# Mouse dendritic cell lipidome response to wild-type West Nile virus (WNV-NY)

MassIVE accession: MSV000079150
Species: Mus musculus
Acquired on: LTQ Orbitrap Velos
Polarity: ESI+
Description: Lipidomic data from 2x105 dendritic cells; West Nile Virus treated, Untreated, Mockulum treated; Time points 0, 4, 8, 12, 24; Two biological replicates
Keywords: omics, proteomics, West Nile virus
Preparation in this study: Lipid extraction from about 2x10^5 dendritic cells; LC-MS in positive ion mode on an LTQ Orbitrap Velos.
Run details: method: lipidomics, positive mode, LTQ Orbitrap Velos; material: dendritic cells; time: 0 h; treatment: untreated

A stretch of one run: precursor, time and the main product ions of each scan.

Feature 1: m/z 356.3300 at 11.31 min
105.112:13
170.194:9
176.189:15
225.152:14
245.196:9
255.266:10
256.224:10
267.040:19
268.134:41
269.120:13
270.207:20
277.242:9
293.278:41
295.269:14
296.213:43
297.267:12
298.280:19
299.349:25
300.192:28
311.301:93
315.272:11
320.156:18
321.111:11
324.208:45
325.987:23
338.217:96
339.258:100
341.089:12

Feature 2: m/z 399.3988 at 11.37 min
199.060:5
200.129:100
255.126:8
299.107:70
381.190:18

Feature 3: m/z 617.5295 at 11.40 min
291.164:5
309.294:5
320.281:69
353.434:5
387.264:8
423.306:6
496.443:4
532.891:6
553.252:5
557.275:13
561.321:16
562.231:6
564.571:4
579.882:7
581.705:27
582.492:16
583.391:5
585.401:5
586.303:7
590.945:7
591.558:5
599.418:100
600.487:78
601.355:11
602.099:4
606.226:10
607.846:7
609.177:23

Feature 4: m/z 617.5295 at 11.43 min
291.278:7
318.912:10
320.274:64
331.213:6
339.243:5
418.323:6
431.377:5
475.160:5
480.346:4
519.536:7
522.362:7
548.121:6
561.252:12
579.878:14
581.697:17
582.505:13
599.382:100
600.444:44
608.929:9

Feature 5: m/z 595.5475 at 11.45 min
369.271:27
370.316:4
396.202:100
502.124:5
535.463:6
536.401:4
537.408:9
539.358:12
540.346:5
558.036:7
563.224:11
567.749:4
577.467:20
578.308:21
587.075:11

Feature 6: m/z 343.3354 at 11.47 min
137.122:4
271.234:11
280.243:100
295.244:5
298.341:4
325.286:8
326.304:10

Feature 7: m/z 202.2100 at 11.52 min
102.093:1
202.209:100

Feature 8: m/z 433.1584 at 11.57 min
98.985:2
133.103:1
147.118:8
151.017:1
161.134:1
163.017:1
189.166:2
215.145:2
223.054:3
226.989:1
245.000:17
279.117:3
321.032:7
377.095:11
433.159:100

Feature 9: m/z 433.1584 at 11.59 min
215.068:11
222.958:8
244.956:16
279.024:32
320.995:41
335.192:6
377.075:100

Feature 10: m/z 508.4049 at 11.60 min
200.199:8
223.018:13
279.180:5
309.199:22
359.233:4
360.345:8
387.368:5
397.196:9
425.322:4
448.348:5
449.231:45
453.153:100
463.191:14
476.247:11
490.451:26
491.423:18
497.048:5
499.728:24

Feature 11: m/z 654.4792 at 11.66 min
200.179:86
357.185:4
358.311:7
393.354:12
409.318:19
437.283:46
455.298:100
634.587:8
636.507:7
637.459:39

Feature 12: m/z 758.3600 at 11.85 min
241.129:8
259.139:14
273.847:7
280.955:25
345.054:19
429.185:23
431.239:14
461.269:8
466.165:10
503.134:31
535.368:6
568.936:6
603.333:5
611.862:9
621.214:7
654.972:21
663.625:6
664.476:10
697.865:25
706.878:100
714.529:5
723.565:6
728.952:6
731.264:5
738.191:11
739.087:5
740.678:77
741.469:19

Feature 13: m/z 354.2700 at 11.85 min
103.076:100
119.072:5
163.135:6
264.208:11
318.245:10

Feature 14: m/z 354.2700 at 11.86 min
103.050:100
175.135:59
197.250:4
264.257:5
267.020:28
277.211:7
281.286:15
282.153:47
294.195:7
295.165:7
296.291:6
309.200:73
313.281:4
318.327:24
319.256:6
322.243:8
325.201:9
327.108:6
336.240:52
337.235:60

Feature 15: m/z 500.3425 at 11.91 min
409.325:5
437.289:11
455.321:100
483.344:11

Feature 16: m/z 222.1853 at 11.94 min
117.068:2
165.057:4
165.092:5
166.061:4
166.096:4
174.924:2
190.124:7
194.093:4
222.185:100

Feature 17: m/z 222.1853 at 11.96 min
134.116:5
137.166:9
147.164:5
162.068:14
165.215:21
166.173:37
175.108:4
176.173:25
190.091:4
204.121:100

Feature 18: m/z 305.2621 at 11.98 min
89.124:7
123.126:7
133.110:11
135.100:5
151.028:46
161.174:8
179.017:24
190.165:5
193.096:5
209.236:4
217.072:8
219.175:6
221.095:6
231.079:10
233.098:4
243.246:14
245.121:14
249.119:32
263.156:14
269.209:5
273.271:20
277.240:18
287.183:100
288.192:51
296.304:7

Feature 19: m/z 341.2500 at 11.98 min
91.055:6
93.071:6
95.087:7
97.102:5
98.074:6
107.087:9
109.066:6
109.102:8
114.093:5
121.103:6
123.118:7
125.097:7
128.108:100
133.103:13
151.114:8
152.121:5
154.124:7
165.129:13
166.137:35
179.109:5
179.145:16
182.119:10
197.119:15
249.224:6
265.219:5
277.219:15
278.215:9
324.221:15

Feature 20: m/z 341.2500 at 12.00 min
83.114:7
114.116:5
128.100:90
166.145:21
182.119:26
194.117:9
197.105:6
250.259:5
260.233:10
275.275:10
276.263:4
277.299:9
278.233:44
288.272:5
292.346:4
293.261:100
294.258:24
295.278:12
296.342:7
306.234:5
309.194:14
323.272:17
324.273:75

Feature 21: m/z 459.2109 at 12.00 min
165.033:13
241.065:5
297.128:9
353.191:58
403.148:28
459.211:100

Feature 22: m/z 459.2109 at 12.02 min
353.179:59
387.178:10
403.124:100
441.284:5
442.274:6

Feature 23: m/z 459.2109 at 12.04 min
353.188:61
387.227:9
403.137:100
441.398:8
442.463:6

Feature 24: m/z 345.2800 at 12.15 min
168.090:12
185.108:100
263.241:5
280.254:9
281.255:7
297.314:4
298.303:25
327.256:7

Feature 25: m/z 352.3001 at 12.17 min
95.086:34
109.102:21
123.118:11
128.029:9
137.134:11
170.019:10
174.796:9
177.050:8
317.288:18
334.282:13
335.297:100

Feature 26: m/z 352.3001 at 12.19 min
165.005:9
289.263:9
296.299:12
306.284:7
307.299:10
317.260:15
320.319:16
334.362:35
335.250:100

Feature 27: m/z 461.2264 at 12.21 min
165.033:9
241.065:3
297.128:5
353.191:46
405.164:17
461.226:100

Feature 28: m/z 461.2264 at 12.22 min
353.195:100
405.171:97
405.817:4
461.229:23

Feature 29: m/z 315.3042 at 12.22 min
135.101:45
138.947:38
145.091:31
187.113:100
269.192:51
297.185:49
297.900:41

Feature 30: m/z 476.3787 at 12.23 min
116.054:10
133.087:10
137.885:4
200.203:100
314.280:4
334.981:4
375.179:10
419.142:19
420.146:86
431.234:5
